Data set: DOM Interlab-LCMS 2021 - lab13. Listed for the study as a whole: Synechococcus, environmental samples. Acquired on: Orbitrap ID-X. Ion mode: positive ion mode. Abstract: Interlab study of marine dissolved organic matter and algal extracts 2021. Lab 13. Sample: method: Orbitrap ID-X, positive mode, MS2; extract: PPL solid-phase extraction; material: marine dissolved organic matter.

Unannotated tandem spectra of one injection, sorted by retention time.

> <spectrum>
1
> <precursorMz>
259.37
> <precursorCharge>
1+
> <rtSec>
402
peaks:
93.16 (4%)
97.16 (3%)
107.16 (40%)
111.19 (3%)
139.21 (8%)
153.21 (11%)
153.24 (3%)
157.21 (2%)
167.24 (100%)
173.55 (3%)
181.27 (5%)
199.31 (3%)
209.29 (3%)
227.32 (7%)
241.35 (3%)
259.37 (2%)
259.39 (4%)

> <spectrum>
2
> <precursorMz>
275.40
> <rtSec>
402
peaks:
69.14 (8%)
85.11 (4%)
107.16 (18%)
111.19 (16%)
125.22 (10%)
153.24 (12%)
167.24 (100%)
171.27 (28%)
188.29 (8%)
215.32 (8%)
227.32 (18%)
241.35 (30%)
244.30 (4%)
275.38 (11%)
275.40 (8%)
275.41 (9%)
275.45 (19%)
275.49 (13%)

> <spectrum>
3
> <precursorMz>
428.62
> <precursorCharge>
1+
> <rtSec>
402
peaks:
127.16 (38%)
199.24 (88%)
217.27 (48%)
287.41 (20%)
301.41 (21%)
315.44 (26%)
333.46 (40%)
345.31 (51%)
347.49 (38%)
351.49 (22%)
361.49 (31%)
363.34 (25%)
365.49 (24%)
365.52 (30%)
375.52 (47%)
379.52 (36%)
393.51 (36%)
393.54 (100%)
411.39 (19%)
411.54 (27%)
411.57 (53%)
428.62 (30%)

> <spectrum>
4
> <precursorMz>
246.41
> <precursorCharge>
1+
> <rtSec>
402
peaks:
81.15 (19%)
85.15 (10%)
107.19 (19%)
109.17 (100%)
123.20 (22%)
123.24 (22%)
135.21 (37%)
165.29 (14%)
169.25 (89%)
175.29 (16%)
183.32 (13%)
193.31 (51%)
211.34 (17%)
229.33 (11%)
229.37 (11%)
246.47 (9%)

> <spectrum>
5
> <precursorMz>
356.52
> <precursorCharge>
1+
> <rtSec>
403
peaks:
201.29 (23%)
219.32 (25%)
233.35 (31%)
247.34 (24%)
261.37 (40%)
275.40 (38%)
279.40 (39%)
289.39 (31%)
293.43 (43%)
303.42 (31%)
307.42 (31%)
321.45 (85%)
321.49 (23%)
339.48 (78%)
356.52 (100%)
356.57 (60%)

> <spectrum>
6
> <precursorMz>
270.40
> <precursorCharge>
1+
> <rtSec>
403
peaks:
122.18 (2%)
136.21 (19%)
152.26 (5%)
154.24 (11%)
164.23 (4%)
168.27 (3%)
173.54 (3%)
180.28 (19%)
193.28 (3%)
196.29 (100%)
210.32 (19%)
221.30 (3%)
238.34 (11%)
253.36 (2%)
270.40 (24%)
270.45 (3%)

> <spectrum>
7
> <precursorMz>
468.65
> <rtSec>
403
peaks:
373.50 (7%)
387.53 (9%)
387.56 (6%)
391.53 (6%)
401.52 (8%)
401.56 (5%)
405.56 (7%)
415.55 (9%)
415.59 (9%)
419.55 (8%)
433.58 (19%)
433.61 (13%)
434.58 (7%)
451.61 (16%)
451.64 (7%)
452.61 (6%)
468.68 (100%)
468.72 (3%)

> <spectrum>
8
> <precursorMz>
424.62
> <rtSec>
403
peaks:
301.41 (28%)
329.46 (42%)
343.49 (44%)
347.46 (35%)
357.49 (29%)
361.52 (38%)
371.52 (43%)
375.48 (30%)
375.52 (28%)
389.51 (53%)
389.55 (100%)
392.52 (34%)
407.54 (63%)
407.57 (98%)
424.58 (71%)
424.62 (74%)
424.65 (31%)
424.69 (26%)

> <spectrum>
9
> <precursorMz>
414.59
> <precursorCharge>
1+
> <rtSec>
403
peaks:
273.38 (26%)
291.41 (27%)
301.41 (30%)
319.43 (50%)
333.46 (44%)
337.46 (31%)
347.46 (41%)
351.49 (47%)
361.49 (42%)
361.52 (31%)
365.49 (52%)
379.51 (100%)
379.55 (44%)
397.54 (84%)
397.58 (22%)
414.58 (44%)
414.71 (72%)

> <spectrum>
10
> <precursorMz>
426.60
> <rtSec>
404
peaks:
83.13 (17%)
127.17 (48%)
199.24 (100%)
217.27 (59%)
263.31 (18%)
313.42 (15%)
331.45 (25%)
343.31 (70%)
345.48 (22%)
349.47 (20%)
359.47 (14%)
361.34 (33%)
363.50 (23%)
373.50 (16%)
373.53 (18%)
377.50 (23%)
391.53 (56%)
391.56 (32%)
409.39 (20%)
409.56 (47%)
409.59 (14%)
426.60 (29%)

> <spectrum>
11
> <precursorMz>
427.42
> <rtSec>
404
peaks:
83.13 (14%)
127.16 (48%)
199.24 (100%)
205.24 (8%)
217.27 (55%)
235.30 (8%)
241.18 (11%)
263.31 (16%)
283.23 (8%)
303.42 (8%)
331.45 (10%)
343.31 (56%)
349.47 (8%)
361.34 (28%)
392.53 (14%)
392.57 (9%)
409.39 (17%)
410.56 (13%)
427.42 (15%)
427.58 (8%)
427.61 (8%)
427.64 (12%)

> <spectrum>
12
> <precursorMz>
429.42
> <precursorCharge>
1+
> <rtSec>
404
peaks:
83.13 (16%)
127.17 (40%)
129.16 (8%)
139.16 (8%)
161.19 (7%)
173.54 (9%)
199.24 (100%)
217.27 (59%)
235.30 (12%)
243.18 (8%)
263.31 (13%)
345.31 (59%)
346.32 (8%)
363.34 (27%)
394.55 (17%)
395.53 (8%)
411.39 (22%)
412.57 (12%)
429.42 (14%)
429.59 (8%)
429.62 (8%)
429.65 (21%)
